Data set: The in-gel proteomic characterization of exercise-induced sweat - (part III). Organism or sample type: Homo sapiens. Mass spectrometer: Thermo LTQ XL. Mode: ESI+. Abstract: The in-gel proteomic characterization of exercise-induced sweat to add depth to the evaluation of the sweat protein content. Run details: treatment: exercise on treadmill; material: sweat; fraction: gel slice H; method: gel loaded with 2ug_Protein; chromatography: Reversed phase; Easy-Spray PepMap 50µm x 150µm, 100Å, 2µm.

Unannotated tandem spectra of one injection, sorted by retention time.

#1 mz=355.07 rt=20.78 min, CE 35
267.04 <100>; 269.08 <2>; 284.98 <17>
336.34 <2>; 337.10 <4>; 339.07 <4>

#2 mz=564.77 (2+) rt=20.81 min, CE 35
246.19 <17>; 297.08 <9>; 483.12 <21>
513.36 <100>; 546.22 <14>; 547.14 <37>
555.47 <9>; 598.11 <27>; 616.21 <9>
628.42 <78>; 757.42 <10>; 814.55 <25>
865.39 <14>; 885.58 <12>

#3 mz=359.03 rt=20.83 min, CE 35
175.05 <10>; 265.03 <3>; 268.03 <7>
268.99 <13>; 270.03 <21>; 271.14 <8>
287.18 <4>; 314.88 <3>; 324.16 <4>
326.99 <10>; 341.05 <100>; 342.26 <11>
349.60 <3>; 358.71 <5>

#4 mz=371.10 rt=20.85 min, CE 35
129.08 <3>; 146.97 <3>; 178.09 <1>
256.95 <1>; 259.00 <3>; 277.00 <2>
281.08 <2>; 282.01 <4>; 283.07 <3>
342.72 <1>; 352.26 <5>; 353.05 <18>
355.16 <100>; 370.83 <1>

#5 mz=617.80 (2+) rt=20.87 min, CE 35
363.26 <33>; 491.34 <38>; 503.09 <77>
562.47 <100>; 576.73 <18>; 599.14 <71>
600.18 <96>; 609.18 <36>; 656.37 <22>
661.48 <34>; 673.55 <30>; 744.54 <23>
847.58 <27>; 934.69 <70>

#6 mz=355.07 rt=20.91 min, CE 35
266.97 <100>; 268.94 <2>; 284.39 <1>
285.04 <15>; 309.06 <1>; 336.87 <6>
339.11 <4>

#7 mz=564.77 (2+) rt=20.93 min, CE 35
246.23 <19>; 354.11 <13>; 443.22 <8>
483.21 <23>; 513.36 <100>; 545.97 <13>
547.04 <36>; 555.95 <15>; 598.18 <23>
628.45 <82>; 757.48 <12>; 814.64 <27>
865.33 <12>; 885.61 <14>

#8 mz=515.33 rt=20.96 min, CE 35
175.19 <44>; 225.20 <12>; 242.20 <31>
257.16 <52>; 274.32 <15>; 341.26 <15>
367.18 <10>; 385.37 <10>; 420.72 <10>
480.34 <46>; 481.35 <56>; 496.59 <35>
497.47 <66>; 498.41 <100>

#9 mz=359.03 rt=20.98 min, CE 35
175.06 <10>; 265.05 <5>; 268.12 <12>
269.10 <20>; 270.10 <30>; 271.15 <11>
286.85 <4>; 324.23 <5>; 327.01 <7>
340.42 <19>; 341.12 <100>; 342.19 <8>
343.12 <6>; 349.47 <6>

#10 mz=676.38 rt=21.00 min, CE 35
258.17 <46>; 270.20 <34>; 276.31 <21>
288.15 <19>; 389.31 <39>; 502.45 <36>
512.26 <33>; 530.34 <26>; 561.66 <20>
657.36 <27>; 658.42 <100>; 659.46 <21>
661.33 <19>; 667.22 <21>

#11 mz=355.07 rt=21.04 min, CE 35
267.00 <100>; 269.08 <2>; 284.92 <17>
337.03 <4>; 338.47 <1>; 339.25 <4>

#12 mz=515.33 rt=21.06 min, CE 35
175.10 <53>; 242.08 <39>; 257.16 <71>
271.29 <12>; 340.28 <17>; 341.26 <18>
385.42 <15>; 454.23 <16>; 479.27 <13>
480.37 <53>; 481.39 <52>; 496.59 <48>
497.48 <85>; 498.43 <100>

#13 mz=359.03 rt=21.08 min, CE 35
175.10 <8>; 267.89 <5>; 269.17 <17>
270.11 <21>; 271.15 <11>; 287.97 <4>
314.95 <3>; 323.16 <3>; 324.26 <4>
327.03 <9>; 341.03 <100>; 342.05 <6>
343.02 <3>; 358.73 <6>

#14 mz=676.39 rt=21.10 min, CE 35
258.29 <37>; 270.24 <20>; 276.22 <23>
288.11 <18>; 389.38 <31>; 401.12 <23>
485.34 <17>; 502.41 <54>; 512.32 <34>
530.44 <30>; 640.23 <21>; 645.15 <17>
657.62 <41>; 658.57 <100>

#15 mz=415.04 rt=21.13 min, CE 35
238.14 <6>; 300.98 <2>; 321.04 <1>
327.02 <100>; 344.47 <8>; 345.09 <3>
370.12 <1>; 374.00 <1>; 379.05 <2>
396.47 <11>; 397.37 <5>; 399.15 <4>
405.57 <5>

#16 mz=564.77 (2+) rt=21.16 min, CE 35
246.21 <21>; 354.07 <17>; 443.45 <15>
483.16 <25>; 513.42 <100>; 546.34 <16>
547.12 <37>; 554.45 <27>; 555.78 <19>
598.24 <23>; 616.25 <12>; 628.45 <98>
814.55 <33>; 885.55 <19>

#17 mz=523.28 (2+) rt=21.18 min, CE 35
238.17 <6>; 270.17 <5>; 376.21 <5>
379.75 <15>; 405.65 <7>; 414.27 <100>
414.89 <7>; 423.38 <39>; 504.89 <9>
505.52 <32>; 514.35 <15>; 590.42 <13>
758.53 <23>; 845.61 <14>

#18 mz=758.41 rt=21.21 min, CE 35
359.27 <11>; 480.26 <13>; 513.41 <80>
514.46 <18>; 566.40 <13>; 567.35 <9>
696.50 <11>; 698.54 <20>; 714.41 <44>
722.49 <12>; 723.54 <18>; 739.81 <20>
740.57 <100>; 741.50 <94>

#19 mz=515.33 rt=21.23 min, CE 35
175.20 <44>; 242.03 <35>; 256.57 <15>
257.30 <36>; 341.33 <21>; 414.27 <35>
415.06 <19>; 480.32 <45>; 481.45 <56>
496.44 <43>; 497.36 <90>; 498.31 <100>
505.28 <24>; 506.01 <31>

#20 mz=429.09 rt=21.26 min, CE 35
208.92 <1>; 314.12 <1>; 315.10 <1>
318.94 <6>; 335.16 <1>; 341.02 <100>
357.47 <2>; 358.59 <13>; 410.39 <4>
411.12 <8>; 413.20 <1>; 419.27 <1>
420.24 <2>

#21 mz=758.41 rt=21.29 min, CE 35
480.37 <12>; 497.25 <16>; 513.40 <75>
514.51 <23>; 566.35 <11>; 680.55 <10>
698.60 <15>; 714.48 <38>; 722.45 <12>
723.56 <16>; 724.49 <10>; 739.91 <32>
740.68 <100>; 741.65 <78>

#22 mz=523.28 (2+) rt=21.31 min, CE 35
238.11 <7>; 376.22 <5>; 379.79 <16>
405.58 <9>; 414.29 <100>; 414.96 <6>
423.41 <32>; 489.28 <4>; 504.82 <8>
505.49 <38>; 514.32 <14>; 590.42 <14>
758.51 <24>; 845.64 <13>

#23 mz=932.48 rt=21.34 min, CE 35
521.27 <6>; 539.35 <8>; 741.63 <15>
758.17 <7>; 758.83 <10>; 827.58 <7>
884.56 <16>; 888.48 <26>; 896.54 <9>
897.68 <12>; 901.92 <7>; 902.70 <32>
914.51 <100>; 915.55 <44>

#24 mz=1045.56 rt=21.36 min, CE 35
521.05 <5>; 634.31 <6>; 758.54 <15>
827.67 <7>; 828.58 <7>; 845.55 <6>
983.73 <6>; 997.65 <6>; 1001.79 <27>
1009.72 <7>; 1010.80 <8>; 1015.76 <29>
1027.70 <100>; 1028.75 <45>

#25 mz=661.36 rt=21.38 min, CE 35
359.32 <13>; 472.32 <9>; 547.18 <10>
582.40 <8>; 599.52 <6>; 608.33 <5>
617.48 <33>; 625.41 <7>; 626.41 <18>
627.41 <11>; 640.26 <7>; 642.80 <31>
643.54 <100>; 644.47 <55>

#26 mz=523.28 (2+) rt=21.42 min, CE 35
238.19 <7>; 379.87 <16>; 405.19 <6>
405.83 <7>; 414.21 <100>; 414.92 <10>
423.27 <28>; 504.50 <6>; 505.21 <32>
506.02 <8>; 514.41 <11>; 590.46 <14>
758.47 <21>; 845.58 <13>

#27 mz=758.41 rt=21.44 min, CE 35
480.27 <11>; 497.43 <12>; 513.38 <100>
514.46 <29>; 566.38 <10>; 680.54 <10>
696.50 <10>; 698.45 <23>; 714.50 <36>
722.51 <13>; 723.43 <17>; 739.73 <18>
740.57 <87>; 741.51 <80>

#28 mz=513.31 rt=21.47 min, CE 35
175.14 <24>; 268.13 <23>; 311.17 <30>
326.34 <10>; 339.23 <34>; 356.38 <11>
399.16 <10>; 453.34 <27>; 478.39 <9>
479.37 <24>; 494.14 <9>; 495.27 <85>
496.35 <100>; 503.99 <25>

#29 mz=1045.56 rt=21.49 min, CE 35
408.16 <4>; 521.25 <8>; 741.47 <7>
758.55 <11>; 827.49 <8>; 845.64 <7>
980.70 <5>; 983.76 <5>; 1001.71 <20>
1009.74 <9>; 1010.64 <7>; 1015.73 <31>
1027.64 <100>; 1028.70 <30>

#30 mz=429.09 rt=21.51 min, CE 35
208.94 <1>; 314.31 <1>; 318.94 <6>
341.11 <100>; 357.07 <1>; 358.49 <12>
392.92 <1>; 410.16 <3>; 411.13 <9>
419.53 <2>

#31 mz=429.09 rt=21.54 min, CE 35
209.10 <1>; 314.11 <1>; 314.98 <1>
319.02 <6>; 341.15 <100>; 357.27 <2>
358.16 <5>; 358.90 <7>; 410.35 <4>
411.14 <7>; 412.14 <1>; 419.38 <1>

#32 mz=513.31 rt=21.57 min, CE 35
155.07 <10>; 175.15 <35>; 255.11 <12>
268.10 <28>; 311.23 <30>; 339.25 <37>
451.29 <9>; 453.34 <25>; 479.22 <20>
495.33 <86>; 496.35 <100>; 497.68 <10>
503.51 <12>; 504.61 <32>

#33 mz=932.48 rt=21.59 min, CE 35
497.23 <7>; 741.49 <14>; 758.48 <19>
827.51 <7>; 872.03 <7>; 884.70 <13>
887.92 <8>; 888.71 <32>; 896.54 <11>
897.70 <18>; 902.56 <48>; 913.42 <11>
914.59 <100>; 915.63 <43>

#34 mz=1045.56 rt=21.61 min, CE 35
503.37 <5>; 521.38 <11>; 567.14 <9>
741.52 <11>; 758.57 <16>; 845.57 <9>
997.73 <5>; 1001.72 <24>; 1009.79 <7>
1010.93 <8>; 1015.72 <28>; 1023.47 <6>
1027.67 <100>; 1028.69 <32>

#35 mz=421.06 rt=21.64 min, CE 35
178.12 <2>; 210.11 <100>; 307.02 <3>
326.97 <2>; 348.04 <2>; 374.98 <1>
377.03 <2>; 384.67 <2>; 386.18 <2>
402.52 <11>; 403.31 <21>; 404.14 <29>
411.21 <2>; 412.18 <3>

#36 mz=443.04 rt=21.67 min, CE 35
155.98 <6>; 178.11 <4>; 199.97 <36>
232.04 <9>; 265.03 <35>; 266.01 <100>
267.00 <4>; 323.05 <19>; 333.93 <8>
336.04 <16>; 348.85 <4>; 424.27 <12>
425.17 <27>; 426.09 <76>

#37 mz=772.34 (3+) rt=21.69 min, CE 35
647.35 <4>; 674.08 <4>; 679.95 <100>
680.72 <2>; 755.88 <20>; 756.61 <12>
791.71 <6>; 805.44 <4>; 835.29 <17>
870.75 <13>; 906.01 <4>; 906.65 <5>
1018.98 <5>; 1019.66 <6>

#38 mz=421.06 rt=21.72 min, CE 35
123.93 <1>; 178.17 <2>; 210.00 <100>
307.03 <2>; 326.93 <2>; 330.09 <1>
377.07 <2>; 386.08 <2>; 402.34 <5>
403.09 <21>; 404.05 <37>; 405.09 <1>
410.01 <1>; 412.50 <2>

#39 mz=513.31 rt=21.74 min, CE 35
175.06 <27>; 268.23 <26>; 311.29 <31>
339.18 <32>; 356.21 <16>; 416.30 <8>
453.61 <24>; 477.26 <9>; 479.34 <14>
494.34 <19>; 495.35 <76>; 496.38 <100>
503.59 <16>; 504.61 <17>

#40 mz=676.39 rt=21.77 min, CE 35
258.24 <41>; 270.15 <28>; 276.23 <36>
389.39 <35>; 401.26 <22>; 485.37 <21>
502.47 <53>; 512.26 <44>; 530.32 <26>
561.78 <30>; 640.24 <28>; 657.69 <36>
658.41 <100>; 660.93 <92>

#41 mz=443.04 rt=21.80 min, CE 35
156.03 <6>; 199.98 <35>; 232.06 <8>
234.13 <5>; 265.00 <25>; 265.99 <100>
322.97 <13>; 334.15 <5>; 336.18 <15>
384.12 <3>; 408.14 <3>; 424.98 <25>
426.08 <68>; 427.18 <3>

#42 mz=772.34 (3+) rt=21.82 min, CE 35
647.38 <4>; 673.99 <4>; 679.98 <100>
734.19 <4>; 755.92 <17>; 756.62 <14>
791.72 <6>; 805.62 <4>; 835.21 <16>
870.51 <7>; 871.18 <7>; 906.36 <8>
1019.06 <5>; 1019.68 <5>

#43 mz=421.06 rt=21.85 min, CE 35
132.97 <1>; 178.16 <3>; 210.02 <100>
307.05 <3>; 326.96 <2>; 377.15 <2>
385.11 <1>; 386.15 <1>; 391.80 <1>
393.03 <1>; 402.27 <6>; 403.20 <22>
404.19 <30>; 412.25 <3>

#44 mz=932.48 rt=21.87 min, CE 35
497.44 <9>; 698.58 <12>; 723.40 <10>
741.48 <18>; 758.54 <16>; 884.68 <15>
888.53 <27>; 896.62 <11>; 897.50 <12>
901.98 <10>; 902.73 <23>; 909.92 <11>
914.47 <100>; 915.59 <39>

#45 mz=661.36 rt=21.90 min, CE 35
472.24 <11>; 546.67 <10>; 547.29 <13>
617.47 <30>; 625.44 <19>; 626.47 <22>
631.27 <9>; 633.95 <10>; 640.97 <15>
642.74 <28>; 643.47 <100>; 644.41 <55>
649.20 <11>; 651.86 <22>

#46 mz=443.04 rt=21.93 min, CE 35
156.03 <7>; 200.02 <35>; 232.09 <11>
234.13 <5>; 265.05 <32>; 266.04 <100>
267.03 <3>; 323.08 <15>; 333.91 <5>
336.11 <11>; 424.04 <7>; 424.99 <19>
426.07 <72>; 428.32 <4>

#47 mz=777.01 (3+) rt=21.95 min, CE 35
647.24 <4>; 678.69 <5>; 684.64 <100>
734.44 <3>; 758.62 <3>; 763.11 <31>
798.51 <4>; 799.22 <5>; 805.38 <4>
842.18 <16>; 877.76 <15>; 913.01 <3>
913.74 <4>; 1026.34 <10>

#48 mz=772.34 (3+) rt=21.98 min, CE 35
647.47 <5>; 673.91 <4>; 679.82 <100>
753.32 <4>; 754.30 <9>; 755.96 <22>
756.64 <7>; 791.51 <6>; 805.39 <4>
835.20 <22>; 870.57 <9>; 906.20 <10>
1019.16 <8>; 1019.83 <4>

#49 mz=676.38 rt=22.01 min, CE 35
258.16 <57>; 270.13 <48>; 276.16 <48>
389.22 <50>; 399.22 <31>; 401.31 <39>
494.30 <29>; 502.51 <72>; 512.17 <49>
530.29 <41>; 654.88 <31>; 657.95 <85>
658.60 <100>; 661.09 <78>

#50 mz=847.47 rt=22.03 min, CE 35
343.35 <67>; 430.32 <53>; 488.36 <17>
676.45 <15>; 684.42 <22>; 732.53 <24>
784.35 <15>; 802.38 <20>; 812.61 <20>
816.58 <50>; 817.71 <14>; 828.77 <100>
829.64 <99>; 830.68 <38>

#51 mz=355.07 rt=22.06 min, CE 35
267.02 <100>; 269.23 <1>; 284.35 <2>
285.00 <15>; 309.14 <1>; 336.54 <1>
337.14 <4>; 339.22 <4>

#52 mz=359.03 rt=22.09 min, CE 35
175.11 <7>; 268.01 <6>; 268.99 <18>
270.00 <21>; 270.99 <8>; 286.94 <6>
287.96 <4>; 323.52 <5>; 324.25 <4>
327.19 <6>; 340.95 <100>; 342.14 <14>
349.56 <4>; 358.64 <7>

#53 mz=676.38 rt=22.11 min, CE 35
240.19 <15>; 258.23 <33>; 270.14 <21>
276.14 <25>; 389.52 <18>; 401.21 <22>
502.50 <29>; 512.46 <27>; 530.45 <19>
640.25 <17>; 655.00 <18>; 657.49 <22>
658.41 <100>; 660.78 <37>

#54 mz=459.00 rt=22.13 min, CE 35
232.08 <3>; 250.17 <6>; 331.00 <11>
339.04 <37>; 350.25 <3>; 352.00 <13>
364.81 <5>; 382.39 <8>; 383.05 <100>
401.03 <3>; 440.33 <9>; 441.17 <18>
442.07 <34>; 449.65 <4>

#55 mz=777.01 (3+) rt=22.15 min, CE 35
647.18 <5>; 684.67 <100>; 758.88 <6>
759.66 <6>; 763.27 <34>; 798.47 <5>
799.16 <5>; 805.45 <5>; 841.99 <14>
842.61 <13>; 877.51 <7>; 878.27 <7>
913.10 <5>; 1026.28 <17>

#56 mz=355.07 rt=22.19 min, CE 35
267.00 <100>; 269.02 <2>; 284.91 <16>
309.20 <1>; 337.04 <4>; 339.20 <5>

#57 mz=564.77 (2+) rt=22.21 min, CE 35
246.25 <15>; 297.16 <11>; 354.15 <10>
483.07 <22>; 513.43 <100>; 546.31 <19>
547.17 <37>; 555.80 <20>; 598.25 <21>
616.31 <13>; 628.45 <83>; 814.50 <28>
865.38 <14>; 885.74 <13>

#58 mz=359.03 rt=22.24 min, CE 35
175.15 <8>; 264.80 <4>; 267.99 <9>
268.98 <17>; 269.95 <30>; 271.05 <9>
288.03 <4>; 324.26 <6>; 326.95 <11>
340.38 <20>; 341.06 <100>; 342.11 <10>
349.94 <9>; 358.83 <12>

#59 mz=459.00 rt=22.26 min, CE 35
249.99 <6>; 331.14 <9>; 339.01 <43>
349.01 <3>; 350.04 <3>; 352.11 <16>
364.98 <5>; 366.28 <2>; 383.00 <100>
400.16 <2>; 423.47 <3>; 440.15 <4>
441.00 <18>; 442.02 <35>

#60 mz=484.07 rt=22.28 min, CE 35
232.09 <13>; 258.06 <18>; 273.23 <16>
304.10 <13>; 307.14 <16>; 323.17 <32>
377.27 <27>; 392.57 <15>; 393.28 <23>
425.03 <23>; 465.41 <46>; 466.21 <78>
467.14 <100>; 474.60 <14>

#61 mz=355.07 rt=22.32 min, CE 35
267.02 <100>; 269.06 <2>; 284.40 <2>
285.06 <14>; 336.41 <1>; 337.08 <5>
338.34 <1>; 339.06 <4>

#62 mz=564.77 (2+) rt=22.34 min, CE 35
246.23 <18>; 297.05 <14>; 354.11 <17>
443.60 <16>; 483.22 <23>; 513.38 <96>
546.96 <35>; 547.70 <17>; 555.94 <17>
598.18 <20>; 628.46 <100>; 757.58 <14>
814.51 <32>; 885.65 <16>

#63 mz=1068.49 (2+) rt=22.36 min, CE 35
477.45 <28>; 707.43 <100>; 893.56 <38>
1022.55 <27>; 1050.96 <96>; 1051.85 <31>
1237.62 <29>; 1408.65 <32>; 1411.67 <34>
1429.72 <43>; 1495.79 <70>; 1496.89 <27>
1606.86 <28>; 1623.90 <26>

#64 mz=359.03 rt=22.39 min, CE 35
158.04 <4>; 175.16 <9>; 268.12 <7>
269.03 <16>; 270.04 <26>; 271.10 <9>
287.05 <4>; 314.74 <4>; 322.97 <6>
324.29 <4>; 327.05 <10>; 341.01 <100>
342.10 <10>; 358.75 <7>

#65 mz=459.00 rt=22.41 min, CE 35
250.05 <5>; 266.00 <2>; 331.04 <8>
338.98 <38>; 349.12 <3>; 350.11 <3>
352.11 <11>; 364.99 <6>; 382.94 <100>
401.17 <2>; 440.46 <8>; 441.29 <20>
442.14 <24>; 449.53 <4>

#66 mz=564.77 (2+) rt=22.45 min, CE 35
246.33 <15>; 354.05 <14>; 483.20 <18>
513.39 <100>; 546.01 <12>; 547.05 <50>
555.15 <18>; 556.18 <20>; 598.15 <22>
616.29 <14>; 628.42 <93>; 757.48 <15>
814.58 <30>; 865.36 <17>

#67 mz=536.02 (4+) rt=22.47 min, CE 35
449.71 <53>; 450.32 <35>; 452.25 <76>
471.25 <100>; 499.52 <61>; 513.37 <52>
517.62 <58>; 527.15 <71>; 613.62 <98>
618.49 <63>; 627.36 <37>; 683.29 <34>
706.09 <42>; 788.54 <56>

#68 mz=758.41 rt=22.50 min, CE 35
489.41 <5>; 513.37 <100>; 514.47 <31>
566.37 <7>; 644.04 <8>; 696.55 <5>
698.55 <11>; 714.57 <19>; 722.53 <8>
723.51 <6>; 728.32 <8>; 739.54 <20>
740.68 <64>; 741.64 <31>

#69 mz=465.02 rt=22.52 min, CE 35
256.06 <5>; 347.91 <3>; 359.21 <6>
370.95 <3>; 388.58 <2>; 420.90 <1>
428.80 <2>; 430.04 <2>; 445.09 <100>
446.99 <49>; 448.10 <9>; 455.51 <3>
456.28 <2>; 464.97 <2>

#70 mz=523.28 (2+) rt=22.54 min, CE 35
238.22 <7>; 379.93 <25>; 405.59 <8>
414.35 <100>; 423.51 <40>; 503.03 <18>
504.65 <11>; 505.31 <59>; 506.08 <15>
513.09 <7>; 514.22 <21>; 590.39 <15>
758.54 <28>; 845.71 <14>

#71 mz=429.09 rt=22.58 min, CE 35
209.03 <2>; 314.15 <1>; 319.09 <5>
341.08 <100>; 357.86 <3>; 358.64 <12>
393.15 <1>; 410.17 <3>; 411.09 <6>
412.09 <2>

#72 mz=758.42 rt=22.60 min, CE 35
480.42 <7>; 513.42 <100>; 514.44 <29>
643.90 <6>; 696.40 <6>; 698.57 <7>
710.44 <5>; 714.54 <13>; 722.34 <8>
723.59 <6>; 739.69 <22>; 740.57 <50>
741.62 <37>; 749.61 <6>

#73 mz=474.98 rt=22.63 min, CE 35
266.03 <20>; 295.96 <23>; 297.07 <4>
298.03 <12>; 338.93 <5>; 365.64 <4>
402.61 <4>; 429.65 <8>; 431.09 <4>
439.02 <9>; 456.38 <15>; 457.25 <49>
458.05 <100>; 459.09 <3>

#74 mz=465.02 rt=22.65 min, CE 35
256.10 <3>; 332.06 <2>; 347.95 <3>
359.30 <8>; 370.81 <2>; 388.99 <1>
419.06 <2>; 429.06 <2>; 434.31 <1>
445.05 <100>; 446.95 <41>; 448.03 <12>
455.42 <4>; 456.41 <1>

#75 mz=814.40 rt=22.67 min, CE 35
495.56 <2>; 496.49 <3>; 513.45 <100>
602.65 <2>; 603.36 <1>; 604.15 <3>
628.53 <4>; 699.98 <2>; 779.44 <2>
785.00 <1>; 794.39 <1>; 795.67 <4>
796.53 <3>; 797.39 <2>

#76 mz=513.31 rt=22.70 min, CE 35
175.08 <31>; 255.27 <10>; 268.12 <38>
311.30 <35>; 326.22 <13>; 339.23 <34>
356.25 <15>; 453.32 <30>; 478.57 <12>
479.40 <21>; 494.35 <14>; 495.40 <89>
496.44 <100>; 504.25 <34>

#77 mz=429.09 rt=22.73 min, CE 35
208.96 <1>; 210.04 <1>; 318.96 <5>
341.03 <100>; 358.59 <13>; 409.07 <1>
410.42 <4>; 411.18 <6>; 412.32 <1>

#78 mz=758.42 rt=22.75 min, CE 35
359.11 <5>; 480.22 <9>; 513.42 <100>
514.50 <28>; 644.13 <8>; 696.48 <4>
698.34 <6>; 714.50 <12>; 723.55 <7>
739.63 <17>; 740.56 <43>; 741.58 <40>
745.58 <5>; 748.79 <5>

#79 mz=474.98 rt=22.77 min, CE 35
178.14 <4>; 263.89 <6>; 265.91 <26>
295.84 <24>; 296.87 <6>; 297.98 <11>
356.12 <4>; 380.83 <4>; 429.86 <12>
438.94 <9>; 456.32 <15>; 457.33 <57>
458.02 <100>; 466.35 <4>

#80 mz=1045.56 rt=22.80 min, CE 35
698.44 <5>; 741.55 <8>; 758.56 <12>
801.90 <5>; 845.71 <7>; 983.65 <6>
997.80 <8>; 1001.64 <15>; 1006.76 <6>
1009.70 <9>; 1010.85 <10>; 1015.75 <28>
1027.61 <100>; 1028.72 <27>

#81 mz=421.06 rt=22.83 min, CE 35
178.04 <2>; 209.99 <100>; 377.04 <1>
386.13 <1>; 402.44 <4>; 403.26 <19>
404.10 <27>

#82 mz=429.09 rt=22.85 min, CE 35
208.87 <2>; 318.98 <4>; 341.01 <100>
357.58 <2>; 358.59 <10>; 392.93 <1>
410.06 <3>; 410.96 <9>; 412.09 <1>
420.09 <1>

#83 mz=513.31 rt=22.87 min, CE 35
155.05 <8>; 175.06 <26>; 268.12 <31>
311.19 <31>; 338.23 <9>; 339.23 <34>
356.22 <11>; 416.23 <8>; 453.44 <38>
479.34 <17>; 494.56 <13>; 495.29 <66>
496.30 <100>; 504.29 <17>

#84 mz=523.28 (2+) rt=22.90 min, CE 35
379.72 <16>; 405.09 <8>; 414.40 <100>
423.44 <35>; 487.11 <8>; 502.99 <12>
504.20 <8>; 505.22 <52>; 506.17 <11>
513.67 <9>; 514.63 <14>; 590.46 <14>
758.58 <24>; 845.67 <10>

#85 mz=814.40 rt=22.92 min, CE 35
453.40 <1>; 495.32 <2>; 496.43 <2>
513.42 <100>; 604.19 <2>; 628.58 <2>
779.69 <2>; 795.36 <1>; 796.03 <3>
796.65 <3>; 797.51 <2>

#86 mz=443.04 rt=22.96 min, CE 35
155.99 <5>; 178.06 <3>; 200.05 <33>
232.08 <9>; 234.15 <3>; 265.10 <31>
266.06 <100>; 323.06 <15>; 334.04 <6>
336.19 <12>; 424.24 <8>; 425.34 <24>
426.12 <56>; 434.31 <3>

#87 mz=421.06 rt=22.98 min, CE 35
178.07 <2>; 210.03 <100>; 376.33 <1>
385.00 <1>; 386.04 <2>; 402.35 <4>
403.12 <17>; 404.07 <32>; 412.11 <1>

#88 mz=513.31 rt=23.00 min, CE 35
175.15 <31>; 255.20 <8>; 268.08 <32>
311.33 <36>; 338.30 <9>; 339.14 <47>
356.32 <15>; 451.31 <8>; 453.33 <38>
479.30 <21>; 494.70 <13>; 495.43 <74>
496.41 <100>; 504.35 <9>

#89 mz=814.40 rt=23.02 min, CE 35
495.45 <1>; 496.45 <2>; 513.38 <100>
603.31 <2>; 628.45 <3>; 754.56 <1>
777.56 <1>; 778.35 <2>; 779.53 <1>
795.91 <4>; 796.66 <2>; 797.40 <2>
798.08 <1>; 799.61 <1>

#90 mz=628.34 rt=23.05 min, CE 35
416.37 <1>; 513.42 <100>; 514.18 <2>
592.12 <1>; 608.09 <2>; 609.27 <3>
610.26 <8>; 611.37 <3>; 612.96 <1>
616.52 <1>; 618.58 <2>; 619.37 <1>

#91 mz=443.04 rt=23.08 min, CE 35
156.05 <5>; 178.02 <3>; 200.05 <32>
232.09 <10>; 234.18 <3>; 264.99 <25>
266.02 <100>; 323.06 <17>; 334.06 <5>
336.23 <13>; 367.01 <3>; 424.39 <7>
425.31 <19>; 426.15 <56>
